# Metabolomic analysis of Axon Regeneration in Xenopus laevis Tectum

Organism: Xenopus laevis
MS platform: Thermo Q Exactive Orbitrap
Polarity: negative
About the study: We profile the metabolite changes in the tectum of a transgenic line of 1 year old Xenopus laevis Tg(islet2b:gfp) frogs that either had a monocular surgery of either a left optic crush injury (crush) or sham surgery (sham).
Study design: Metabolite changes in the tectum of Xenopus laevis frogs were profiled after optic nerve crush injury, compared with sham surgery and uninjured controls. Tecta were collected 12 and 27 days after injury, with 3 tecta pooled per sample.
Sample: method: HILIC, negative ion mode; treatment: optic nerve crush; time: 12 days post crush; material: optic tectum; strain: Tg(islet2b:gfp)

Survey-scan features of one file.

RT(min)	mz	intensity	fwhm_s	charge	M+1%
4.09	186.0015	5.9e4	9	-	-
4.09	180.9725	4.8e4	4	-	-
4.09	128.9586	3.8e4	7	-	-
4.09	248.9607	3.5e4	4	-	-
4.09	165.8358	3.2e4	7	-	-
4.09	136.9089	2.1e4	8	-	-
4.09	108.9009	2.0e4	9	-	-
4.09	208.0592	2.0e4	8	-	-
4.09	129.9935	1.8e4	10	-	-
4.09	162.8349	1.5e4	8	-	-
4.09	135.0303	1.3e4	12	-	-
4.09	211.0584	1.2e4	8	-	-
4.09	181.8994	1.1e4	6	-	-
4.09	172.1471	1.1e4	19	-	-
4.09	159.8687	9.8e3	14	-	-
4.09	195.8835	9.2e3	7	-	-
4.09	154.8978	9.1e3	6	-	-
4.09	245.9475	8.5e3	9	-	-
4.09	556.3179	8.4e3	25	1	43
4.09	196.9465	7.2e3	5	-	-
4.09	70.9448	6.9e3	10	-	-
4.09	199.7291	6.6e3	24	-	-
4.09	171.0072	6.3e3	8	-	-
4.09	220.7975	5.8e3	7	-	-
4.11	197.8020	7.1e4	6	-	-
4.11	199.8090	2.8e4	13	-	-
4.11	197.7987	1.7e4	10	-	-
4.11	110.8979	1.5e4	7	-	-
4.11	148.9493	1.3e4	10	-	-
4.11	409.1916	1.2e4	18	-	-
4.11	208.0692	1.1e4	8	-	-
4.11	165.8433	8.9e3	15	-	-
4.11	127.8690	8.2e3	10	-	-
4.11	238.9318	7.9e3	4	-	-
4.11	184.8860	6.4e3	6	-	-
4.11	208.0574	6.3e3	9	-	-
4.11	126.9793	5.5e3	23	-	-
4.13	94.9893	5.5e3	7	-	-
4.15	197.8027	1.0e5	9	-	-
4.15	197.8113	7.7e4	5	-	-
4.15	195.8151	7.1e4	16	-	-
4.15	179.8415	5.1e4	7	-	-
4.15	181.8368	3.0e4	7	-	-
4.15	211.8306	2.3e4	8	-	-
4.15	220.8142	1.8e4	10	-	-
4.15	157.8623	1.8e4	6	-	-
4.15	173.0937	1.8e4	6	-	-
4.15	197.8815	1.6e4	9	-	-
4.15	439.6846	1.5e4	6	-	-
4.15	789.4743	1.5e4	5	-	-
4.15	197.8363	1.5e4	5	-	-
4.15	158.9778	1.4e4	13	-	-
4.15	217.8598	1.2e4	17	-	-
4.15	195.8398	1.2e4	6	-	-
4.15	195.7839	1.1e4	9	-	-
4.15	172.1103	1.0e4	10	-	-
4.15	135.0190	9.8e3	17	-	-
4.15	195.7984	9.5e3	22	-	-
4.15	195.7821	9.3e3	5	-	-
4.15	117.0196	9.3e3	18	-	-
4.15	166.8359	9.3e3	6	-	-
4.15	117.9999	8.9e3	5	-	-
4.15	441.6818	8.1e3	13	-	-
4.15	170.0714	6.2e3	8	-	-
4.15	267.9531	5.7e3	14	-	-
4.15	87.7238	5.6e3	17	-	-
4.15	225.8463	4.9e3	8	-	-
4.16	172.0904	3.7e4	7	-	-
4.16	92.9268	2.3e4	14	-	-
4.16	81.9770	1.1e4	22	-	-
4.18	137.0082	3.0e4	10	-	-
4.18	164.8317	7.6e3	15	-	-
4.18	789.4904	7.3e3	6	-	-
4.18	141.8670	5.7e3	6	-	-
4.23	222.0801	9.7e4	6	1	11
4.23	190.9280	8.8e4	7	-	-
4.23	250.1118	8.2e4	7	1	18
4.23	174.0940	7.1e4	4	-	-
4.23	180.8990	7.1e4	7	-	-
4.23	177.8442	7.0e4	4	-	-
4.23	236.0959	6.9e4	7	1	17
4.23	125.8992	6.0e4	6	-	-
4.23	209.0614	5.3e4	4	-	-
4.23	203.8440	5.0e4	4	-	-
4.23	260.1407	4.8e4	4	-	-
4.23	300.0969	4.3e4	4	-	-
4.23	223.8493	4.2e4	6	-	-
4.23	156.0559	4.2e4	5	-	-
4.23	161.8491	4.1e4	6	-	-
4.23	169.8733	4.0e4	7	-	-
4.23	125.8981	3.6e4	6	-	-
4.23	163.8462	3.6e4	6	-	-
4.23	181.8368	3.4e4	4	-	-
4.23	128.9586	3.3e4	6	-	-
4.23	246.1249	3.2e4	4	-	-
4.23	568.2687	3.1e4	7	-	-
4.23	256.8222	3.1e4	8	-	-
4.23	231.9316	3.1e4	6	-	-
4.23	135.9700	3.1e4	7	-	-
4.23	107.9847	3.0e4	10	-	-
